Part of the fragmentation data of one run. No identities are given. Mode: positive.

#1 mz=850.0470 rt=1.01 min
VERY STRONG (above 70% of base peak): [807.999]
MEDIUM (10-30%): [348.847 / 384.898 / 527.935 / 598.608 / 808.999]
WEAK (below 10%): [219.107 / 299.144 / 338.795 / 374.732 / 438.952 / 471.793 / 488.660 / 543.741 / 548.591 / 576.678 / 595.931 / 627.806 / 644.780 / 652.749 / 668.548 / 736.022 / 780.665 / 795.061 / 800.783 / 800.890 / 807.864 / 808.158 / 809.096 / 809.990 / 810.052 / 810.108 / 813.807 / 814.800 / 827.766]

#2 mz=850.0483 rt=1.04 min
VERY STRONG (above 70% of base peak): [807.994]
MEDIUM (10-30%): [100.077 / 123.061 / 210.040 / 239.096 / 362.823 / 382.734 / 388.944 / 477.805 / 490.775 / 569.743 / 579.722 / 661.044 / 736.497 / 808.139 / 810.017]
WEAK (below 10%): [246.918 / 316.780 / 366.828 / 445.201 / 461.850 / 485.702 / 504.768 / 544.668 / 582.982 / 602.534 / 671.321 / 676.000 / 694.007 / 720.486 / 807.474 / 809.003 / 809.175 / 810.142 / 830.129 / 845.978]

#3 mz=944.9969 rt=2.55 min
VERY STRONG (above 70% of base peak): [944.989]
STRONG (30-70%): [133.982 / 320.751 / 749.992]
MEDIUM (10-30%): [175.042 / 374.267 / 454.888 / 607.571 / 615.195 / 621.686 / 639.712 / 642.133 / 672.697 / 684.795 / 697.762 / 749.801 / 758.815 / 770.502 / 786.386 / 807.096 / 814.523 / 829.753 / 835.782]

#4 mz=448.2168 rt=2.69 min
VERY STRONG (above 70% of base peak): [147.076 / 244.130]
STRONG (30-70%): [127.087 / 155.082]
MEDIUM (10-30%): [115.084 / 128.943 / 140.132 / 150.066 / 152.055 / 198.092 / 199.072 / 199.117 / 225.094 / 226.116 / 245.126 / 252.139 / 269.165 / 273.108 / 275.145 / 279.136 / 283.135 / 293.171 / 309.133 / 313.150 / 315.144 / 321.163 / 323.164 / 324.193 / 331.155 / 331.655 / 349.137 / 371.687 / 380.190 / 397.225 / 404.201 / 437.221]

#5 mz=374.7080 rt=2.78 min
VERY STRONG (above 70% of base peak): [244.128 / 341.181]
STRONG (30-70%): [127.086 / 155.082 / 185.101 / 192.108 / 194.130 / 195.112 / 254.159]
MEDIUM (10-30%): [53.950 / 135.008 / 143.084 / 149.058 / 156.084 / 163.115 / 170.089 / 175.029 / 183.996 / 193.146 / 197.100 / 197.220 / 209.141 / 211.130 / 213.886 / 220.109 / 240.137 / 245.130 / 245.978 / 273.111 / 297.674 / 308.108 / 327.692 / 342.183 / 348.238 / 351.175 / 351.216]

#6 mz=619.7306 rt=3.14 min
VERY STRONG (above 70% of base peak): [226.077 / 345.136 / 394.084 / 454.193 / 458.188 / 582.241]
STRONG (30-70%): [84.045 / 86.097 / 106.064 / 258.144 / 293.205 / 299.075 / 308.167 / 311.084 / 311.173 / 329.183 / 346.042 / 346.231 / 354.169 / 367.155 / 372.118 / 419.225 / 425.193 / 436.181 / 451.126 / 453.212 / 482.185 / 486.088 / 489.680 / 540.021 / 546.033 / 553.704 / 562.233 / 570.740 / 571.253 / 611.880]

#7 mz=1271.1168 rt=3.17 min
VERY STRONG (above 70% of base peak): [350.115]
MEDIUM (10-30%): [106.065 / 192.046 / 204.083 / 351.118 / 352.110 / 366.134 / 922.001]
WEAK (below 10%): [107.068 / 126.056 / 143.080 / 160.042 / 168.073 / 174.057 / 186.078 / 191.076 / 196.041 / 226.118 / 292.113 / 299.095 / 300.231 / 349.263 / 353.264 / 354.109 / 372.101 / 374.101 / 439.189 / 512.191 / 512.254 / 533.265 / 691.150 / 691.250 / 923.011 / 924.021 / 1042.456 / 1237.888]

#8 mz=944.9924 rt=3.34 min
VERY STRONG (above 70% of base peak): [944.993]
STRONG (30-70%): [126.054 / 204.085 / 217.082 / 224.757 / 239.093 / 281.112 / 351.097 / 366.139 / 380.224 / 454.849 / 527.807 / 544.924 / 576.630 / 596.159 / 622.622 / 640.874 / 701.053 / 702.174 / 810.924 / 847.048 / 857.011 / 864.985]
MEDIUM (10-30%): [149.993 / 162.045 / 247.121 / 305.153 / 350.189 / 543.208 / 562.639 / 570.964 / 689.234 / 728.808 / 783.662 / 800.069 / 815.975]

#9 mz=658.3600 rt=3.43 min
VERY STRONG (above 70% of base peak): [279.133]
MEDIUM (10-30%): [279.222 / 282.150 / 338.201 / 350.174 / 368.215 / 386.724 / 387.229 / 387.726 / 422.240 / 435.252 / 481.286 / 544.274 / 578.349 / 658.359]
WEAK (below 10%): [101.071 / 157.134 / 238.154 / 281.143 / 302.689 / 324.204 / 338.698 / 351.697 / 380.220 / 392.122 / 407.986 / 428.166 / 435.760 / 448.247 / 453.371 / 470.287 / 483.779 / 519.299 / 547.051 / 550.334 / 641.326]

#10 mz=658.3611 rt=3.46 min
VERY STRONG (above 70% of base peak): [279.133]
STRONG (30-70%): [386.723 / 481.289]
MEDIUM (10-30%): [196.096 / 229.135 / 237.173 / 265.238 / 266.153 / 278.754 / 280.135 / 281.139 / 309.678 / 338.202 / 338.240 / 358.221 / 363.205 / 368.206 / 387.223 / 421.251 / 422.749 / 435.256 / 436.262 / 465.926 / 469.783 / 470.761 / 481.353 / 484.293 / 493.104 / 498.300 / 505.798 / 519.799 / 544.261 / 544.353 / 545.281 / 578.393 / 656.332]

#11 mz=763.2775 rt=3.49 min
VERY STRONG (above 70% of base peak): [382.141]
STRONG (30-70%): [223.108]
MEDIUM (10-30%): [160.043 / 178.088 / 206.078 / 233.087 / 247.076 / 319.117 / 333.086 / 334.096 / 365.112 / 383.142 / 384.142 / 426.098]
WEAK (below 10%): [79.901 / 127.050 / 204.085 / 225.115 / 232.197 / 233.113 / 238.986 / 249.089 / 249.134 / 250.095 / 255.993 / 265.053 / 265.079 / 315.087 / 316.080 / 335.079 / 345.850 / 364.198 / 365.156 / 365.189 / 573.946 / 628.105]

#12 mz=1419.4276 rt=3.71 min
VERY STRONG (above 70% of base peak): [372.098]
MEDIUM (10-30%): [350.113 / 373.101 / 721.205 / 722.211]
WEAK (below 10%): [374.096 / 723.208]

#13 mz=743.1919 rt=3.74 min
VERY STRONG (above 70% of base peak): [394.079]
MEDIUM (10-30%): [86.095 / 95.060 / 129.069 / 155.082 / 160.038 / 203.063 / 204.004 / 238.126 / 240.069 / 246.939 / 252.121 / 263.118 / 269.310 / 294.114 / 309.107 / 310.208 / 317.693 / 349.181 / 350.078 / 372.113 / 374.028 / 377.137 / 395.084 / 395.128 / 396.073 / 397.090 / 412.090 / 413.098 / 479.092 / 675.287 / 693.326 / 713.274 / 741.383]
WEAK (below 10%): [120.076 / 226.115]

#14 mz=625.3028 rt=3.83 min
VERY STRONG (above 70% of base peak): [622.027]
STRONG (30-70%): [279.133 / 623.028]
MEDIUM (10-30%): [127.089 / 136.078 / 143.125 / 155.084 / 177.105 / 183.070 / 241.942 / 274.914 / 279.192 / 319.123 / 321.118 / 327.212 / 336.157 / 337.102 / 350.107 / 391.942 / 394.082 / 428.157 / 432.107 / 442.169 / 452.030 / 464.040 / 472.735 / 506.221 / 520.788 / 526.297 / 531.288 / 540.004 / 605.309 / 617.291 / 622.195 / 622.817 / 625.298]

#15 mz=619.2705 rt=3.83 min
VERY STRONG (above 70% of base peak): [321.128]
STRONG (30-70%): [86.095 / 130.105 / 268.990 / 321.196 / 377.129 / 393.971 / 414.246 / 476.806 / 540.011 / 540.027]
MEDIUM (10-30%): [157.892 / 241.071 / 289.083 / 290.004 / 305.997 / 322.134 / 329.959 / 336.060 / 372.039 / 394.081 / 395.286 / 415.209 / 415.971 / 416.949 / 436.843 / 447.027 / 448.062 / 454.786 / 463.449 / 465.982 / 466.012 / 468.022 / 505.206 / 558.017 / 575.266]

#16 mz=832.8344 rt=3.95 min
VERY STRONG (above 70% of base peak): [229.156]
MEDIUM (10-30%): [133.086 / 169.131 / 183.169 / 193.099 / 212.143 / 229.187 / 230.163 / 340.151 / 455.176 / 540.141 / 550.292 / 583.321 / 609.257 / 697.882 / 715.208 / 728.330 / 733.220]
WEAK (below 10%): [78.107 / 172.067 / 195.215 / 321.136 / 337.096 / 351.883 / 388.886 / 413.061 / 427.167 / 428.886 / 499.205 / 524.315 / 538.866 / 618.991 / 634.033 / 674.864 / 801.233 / 823.904]

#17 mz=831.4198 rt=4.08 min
VERY STRONG (above 70% of base peak): [286.175]
MEDIUM (10-30%): [116.071 / 183.152 / 187.107 / 195.095 / 211.144 / 229.148 / 232.152 / 286.231 / 287.180 / 304.965 / 385.245 / 403.210 / 524.324 / 571.458 / 795.106]
WEAK (below 10%): [86.093 / 188.066 / 189.119 / 263.922 / 276.135 / 315.257 / 321.128 / 325.167 / 387.241 / 422.247 / 430.217 / 460.215 / 461.201 / 487.961 / 493.117 / 614.410 / 646.866 / 661.054 / 661.908 / 755.041]

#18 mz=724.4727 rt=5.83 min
VERY STRONG (above 70% of base peak): [437.193]
STRONG (30-70%): [438.194]
MEDIUM (10-30%): [437.254 / 441.199]
WEAK (below 10%): [84.082 / 86.096 / 129.096 / 211.000 / 215.004 / 233.088 / 267.057 / 289.976 / 310.273 / 311.275 / 317.215 / 324.103 / 337.196 / 339.220 / 348.947 / 380.030 / 389.682 / 404.932 / 437.105 / 439.225 / 442.190 / 501.914 / 514.989 / 597.276]

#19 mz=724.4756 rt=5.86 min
VERY STRONG (above 70% of base peak): [437.193]
STRONG (30-70%): [438.194]
MEDIUM (10-30%): [439.197 / 441.198]
WEAK (below 10%): [121.085 / 129.101 / 157.099 / 176.128 / 187.170 / 188.033 / 199.151 / 209.096 / 218.143 / 247.743 / 253.021 / 278.930 / 282.074 / 298.120 / 306.766 / 310.188 / 310.273 / 315.003 / 319.176 / 368.982 / 376.967 / 381.046 / 401.014 / 401.153 / 435.183 / 437.122 / 437.275 / 452.960 / 548.121 / 557.046 / 597.908 / 630.092]

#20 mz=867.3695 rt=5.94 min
VERY STRONG (above 70% of base peak): [453.164]
MEDIUM (10-30%): [86.095 / 429.261 / 437.184 / 454.171 / 455.169 / 456.194 / 525.431]
WEAK (below 10%): [120.078 / 138.067 / 168.036 / 169.120 / 173.047 / 181.181 / 235.105 / 270.152 / 344.140 / 358.210 / 399.117 / 410.705 / 438.199 / 443.018 / 450.426 / 453.341 / 456.972 / 475.757 / 493.161 / 499.956 / 502.680 / 505.157 / 517.758 / 519.950 / 723.077 / 762.993 / 804.393 / 858.735]

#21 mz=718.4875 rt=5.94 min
VERY STRONG (above 70% of base peak): [304.283]
MEDIUM (10-30%): [305.284 / 437.191]
WEAK (below 10%): [122.082 / 135.003 / 176.085 / 194.092 / 196.069 / 201.125 / 233.089 / 256.263 / 257.257 / 284.904 / 304.077 / 306.285 / 321.050 / 321.157 / 340.001 / 348.161 / 352.745 / 378.165 / 442.240 / 447.280 / 490.802 / 496.970 / 508.751 / 509.101 / 514.773 / 515.161 / 583.025 / 586.814 / 587.792 / 591.857 / 602.549 / 611.276 / 693.882]

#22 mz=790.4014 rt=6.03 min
VERY STRONG (above 70% of base peak): [387.191]
STRONG (30-70%): [331.136 / 388.195 / 409.171 / 437.189]
MEDIUM (10-30%): [204.107 / 222.217 / 256.133 / 294.084 / 313.090 / 333.141 / 348.932 / 372.254 / 438.203 / 473.189 / 515.959 / 573.741 / 643.892 / 755.336 / 771.412]
WEAK (below 10%): [80.949 / 129.053 / 275.062 / 341.094 / 346.971 / 355.236 / 373.183 / 398.042 / 403.953 / 403.993 / 410.181 / 437.068 / 439.229 / 469.128 / 693.013 / 736.459]

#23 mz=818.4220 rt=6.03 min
VERY STRONG (above 70% of base peak): [437.192]
STRONG (30-70%): [387.191]
MEDIUM (10-30%): [119.084 / 281.134 / 331.132 / 388.194 / 409.173 / 415.214 / 416.217]
WEAK (below 10%): [129.051 / 135.082 / 135.112 / 136.093 / 151.066 / 178.898 / 184.074 / 195.101 / 212.145 / 217.935 / 230.890 / 282.848 / 309.187 / 321.179 / 325.317 / 332.133 / 373.002 / 385.143 / 389.198 / 405.229 / 436.000 / 438.191 / 449.894 / 588.814 / 612.067 / 642.939 / 793.996]

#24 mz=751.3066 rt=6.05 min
VERY STRONG (above 70% of base peak): [437.191]
STRONG (30-70%): [438.197]
MEDIUM (10-30%): [337.102]
WEAK (below 10%): [122.007 / 129.096 / 133.976 / 142.087 / 155.077 / 177.023 / 195.118 / 201.117 / 305.983 / 335.161 / 335.230 / 337.230 / 338.109 / 338.225 / 351.130 / 356.714 / 407.966 / 422.684 / 432.992 / 437.252 / 439.203 / 519.120 / 551.127 / 655.124 / 729.001 / 737.074]

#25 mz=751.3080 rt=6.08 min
VERY STRONG (above 70% of base peak): [437.194]
STRONG (30-70%): [438.195]
MEDIUM (10-30%): [437.291]
WEAK (below 10%): [120.080 / 134.065 / 188.033 / 202.116 / 214.104 / 217.000 / 256.814 / 273.147 / 303.122 / 304.128 / 335.016 / 336.115 / 336.195 / 337.162 / 338.118 / 339.184 / 342.954 / 371.721 / 376.724 / 395.081 / 416.917 / 420.757 / 436.926 / 439.204 / 440.192 / 440.256 / 440.724 / 441.806 / 474.829 / 481.331 / 487.127 / 563.054 / 594.990]

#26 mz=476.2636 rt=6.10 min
VERY STRONG (above 70% of base peak): [119.087]
STRONG (30-70%): [135.082]
MEDIUM (10-30%): [99.043 / 103.044 / 108.090 / 115.056 / 119.017 / 120.088 / 136.086 / 147.064 / 153.123 / 340.070 / 380.027 / 386.960]
WEAK (below 10%): [113.050 / 144.986 / 155.114 / 213.088 / 216.894 / 335.267 / 420.138 / 433.129]

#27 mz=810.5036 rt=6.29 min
VERY STRONG (above 70% of base peak): [316.321]
MEDIUM (10-30%): [317.329 / 396.342 / 398.177 / 437.195 / 477.232 / 503.318]
WEAK (below 10%): [94.861 / 132.990 / 175.119 / 180.056 / 190.821 / 269.917 / 313.171 / 314.312 / 318.874 / 329.212 / 335.081 / 338.137 / 338.262 / 395.239 / 396.200 / 402.213 / 431.190 / 438.196 / 438.241 / 452.237 / 471.154 / 517.173 / 517.235 / 518.170 / 569.070 / 574.013 / 634.219 / 730.086 / 762.993]

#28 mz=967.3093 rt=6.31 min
VERY STRONG (above 70% of base peak): [437.195]
STRONG (30-70%): [438.198]
MEDIUM (10-30%): [130.108 / 511.114 / 549.099]
WEAK (below 10%): [104.055 / 122.101 / 126.917 / 133.065 / 135.008 / 161.101 / 177.150 / 255.059 / 265.948 / 267.158 / 286.137 / 287.127 / 329.169 / 335.194 / 342.207 / 379.047 / 380.232 / 391.183 / 437.263 / 439.144 / 439.197 / 455.189 / 475.245 / 514.115 / 514.164 / 515.125 / 549.066 / 551.106 / 558.187 / 593.406 / 608.748]

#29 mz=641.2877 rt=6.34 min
VERY STRONG (above 70% of base peak): [233.074 / 300.110]
STRONG (30-70%): [437.194]
MEDIUM (10-30%): [101.939 / 119.043 / 119.085 / 166.039 / 175.037 / 221.944 / 225.020 / 225.105 / 230.133 / 230.247 / 231.141 / 231.168 / 234.073 / 235.075 / 245.066 / 297.935 / 309.130 / 361.271 / 367.147 / 367.658 / 368.155 / 393.206 / 434.184 / 437.275 / 438.208 / 454.159 / 495.190 / 511.112]
WEAK (below 10%): [116.026 / 301.120 / 302.709 / 595.087 / 606.204]

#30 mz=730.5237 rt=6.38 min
VERY STRONG (above 70% of base peak): [316.320]
MEDIUM (10-30%): [317.324 / 318.331 / 437.190]
WEAK (below 10%): [97.104 / 104.055 / 141.844 / 162.073 / 171.119 / 184.161 / 195.007 / 227.205 / 252.301 / 262.226 / 296.126 / 296.745 / 314.121 / 314.160 / 314.297 / 315.154 / 316.221 / 316.278 / 317.173 / 318.175 / 319.162 / 337.126 / 337.195 / 338.112 / 429.079 / 437.292 / 443.897 / 460.173 / 471.154 / 490.137 / 574.999 / 625.234]

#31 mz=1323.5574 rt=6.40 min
VERY STRONG (above 70% of base peak): [437.192 / 495.151]
STRONG (30-70%): [497.151]
MEDIUM (10-30%): [438.193 / 490.134 / 496.154 / 498.150]
WEAK (below 10%): [260.042 / 315.995 / 367.026 / 372.178 / 372.270 / 403.662 / 437.870 / 461.176 / 471.202 / 491.122 / 492.182 / 494.597 / 495.579 / 496.250 / 496.903 / 497.054 / 512.151 / 546.842 / 569.070 / 789.371 / 868.379 / 906.336 / 906.515 / 907.336 / 907.395 / 909.340 / 910.362 / 911.339 / 911.381]

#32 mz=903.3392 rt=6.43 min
VERY STRONG (above 70% of base peak): [437.189]
STRONG (30-70%): [438.198 / 489.134 / 490.134 / 901.360]
MEDIUM (10-30%): [119.088 / 169.043 / 209.108 / 212.117 / 221.867 / 226.920 / 281.145 / 371.246 / 373.074 / 375.071 / 415.206 / 424.066 / 426.998 / 437.142 / 440.202 / 453.070 / 453.159 / 453.282 / 471.164 / 485.194 / 489.315 / 491.147 / 491.235 / 492.148 / 494.208 / 495.150 / 508.139 / 509.141 / 577.155 / 867.342 / 868.356]

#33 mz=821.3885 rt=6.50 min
VERY STRONG (above 70% of base peak): [407.182]
MEDIUM (10-30%): [104.053 / 119.090 / 285.055 / 328.163 / 373.206 / 405.105 / 405.174 / 407.262 / 408.190 / 409.190 / 421.071 / 432.223 / 437.191 / 438.202 / 784.130]
WEAK (below 10%): [118.920 / 135.079 / 176.064 / 184.077 / 212.948 / 241.055 / 247.934 / 316.313 / 355.259 / 400.083 / 406.170 / 436.025 / 452.225 / 502.337 / 507.094 / 508.940 / 604.380 / 607.277 / 705.323 / 719.276]

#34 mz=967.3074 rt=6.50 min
VERY STRONG (above 70% of base peak): [437.193]
MEDIUM (10-30%): [135.004 / 438.203 / 439.205 / 511.112 / 513.115 / 554.237 / 580.149]
WEAK (below 10%): [120.089 / 130.069 / 133.107 / 159.096 / 172.864 / 202.048 / 218.987 / 242.193 / 286.837 / 320.089 / 343.120 / 349.940 / 396.825 / 428.783 / 435.183 / 441.029 / 470.154 / 512.117 / 514.177 / 515.127 / 530.121 / 531.122 / 551.138 / 692.317 / 747.267 / 855.081 / 921.996 / 928.298]

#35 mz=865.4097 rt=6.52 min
VERY STRONG (above 70% of base peak): [451.207 / 453.170]
STRONG (30-70%): [437.192]
MEDIUM (10-30%): [310.972 / 363.197 / 416.718 / 439.192 / 452.151 / 452.212 / 453.312 / 454.167 / 454.283 / 708.955]
WEAK (below 10%): [218.881 / 304.271 / 356.962 / 363.076 / 393.202 / 433.505 / 437.263 / 438.195 / 448.331 / 450.312 / 450.362 / 452.281 / 452.335 / 453.269 / 454.871 / 455.969 / 471.180 / 589.156 / 617.252 / 681.574 / 773.329 / 807.423 / 851.103]

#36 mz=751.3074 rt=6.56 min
VERY STRONG (above 70% of base peak): [337.104 / 437.193]
STRONG (30-70%): [338.105 / 438.196]
MEDIUM (10-30%): [164.933 / 232.870 / 271.012 / 303.132 / 306.345 / 311.134 / 319.055 / 334.212 / 334.256 / 335.187 / 335.263 / 336.228 / 337.205 / 337.228 / 348.910 / 371.840 / 415.245 / 416.203 / 435.200 / 437.245 / 439.191 / 685.815 / 693.358]
WEAK (below 10%): [45.983 / 174.097 / 335.215 / 359.890 / 390.790 / 412.250 / 415.153 / 431.777 / 649.306]

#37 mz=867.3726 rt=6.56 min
VERY STRONG (above 70% of base peak): [437.191 / 453.168]
STRONG (30-70%): [451.204 / 452.212 / 454.173]
MEDIUM (10-30%): [113.130 / 164.023 / 362.224 / 367.956 / 405.829 / 438.195 / 440.153 / 444.057 / 453.312 / 454.259 / 455.184]
WEAK (below 10%): [101.073 / 120.082 / 286.891 / 288.932 / 307.086 / 329.266 / 332.078 / 344.037 / 356.012 / 370.213 / 393.202 / 396.069 / 423.179 / 449.183 / 450.206 / 452.161 / 456.165 / 543.102 / 640.924 / 663.141]

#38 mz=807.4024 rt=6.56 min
VERY STRONG (above 70% of base peak): [437.190]
STRONG (30-70%): [438.199]
MEDIUM (10-30%): [229.085 / 391.181 / 392.188 / 393.201]
WEAK (below 10%): [101.069 / 164.933 / 191.063 / 205.091 / 211.110 / 217.149 / 254.830 / 269.088 / 292.963 / 306.150 / 323.152 / 326.868 / 345.248 / 392.233 / 394.161 / 394.208 / 409.482 / 419.209 / 436.179 / 437.255 / 438.653 / 439.216 / 459.166 / 468.182 / 498.420 / 587.218 / 604.913 / 617.247 / 637.050 / 660.089]

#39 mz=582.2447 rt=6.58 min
VERY STRONG (above 70% of base peak): [437.194]
STRONG (30-70%): [438.197]
MEDIUM (10-30%): [167.040 / 272.146 / 303.115 / 327.962]
WEAK (below 10%): [119.085 / 135.082 / 151.093 / 168.039 / 181.219 / 214.000 / 218.090 / 239.004 / 244.254 / 266.749 / 304.129 / 320.089 / 326.017 / 337.100 / 351.965 / 381.299 / 391.934 / 407.102 / 429.364 / 436.760 / 437.267 / 438.790 / 439.194 / 450.177 / 454.163 / 464.786 / 491.159 / 539.144]

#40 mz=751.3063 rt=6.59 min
VERY STRONG (above 70% of base peak): [437.193]
STRONG (30-70%): [337.103 / 438.198]
MEDIUM (10-30%): [51.018 / 338.101]
WEAK (below 10%): [120.111 / 133.065 / 159.093 / 184.080 / 196.868 / 222.899 / 243.131 / 256.820 / 283.169 / 303.114 / 316.858 / 318.860 / 334.121 / 334.234 / 339.140 / 339.173 / 340.180 / 343.683 / 363.159 / 415.100 / 417.010 / 435.177 / 439.196 / 459.193 / 529.663 / 541.903 / 543.074 / 592.253 / 600.945 / 716.400 / 734.034]

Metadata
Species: Homo sapiens
Mass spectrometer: maXis
Method: C18 reversed-phase, positive ESI, maXis qTOF
Material: mouth rinse
Project: Cross Sectional CF Sputum Samples
Tags: cystic fibrosis, sputum
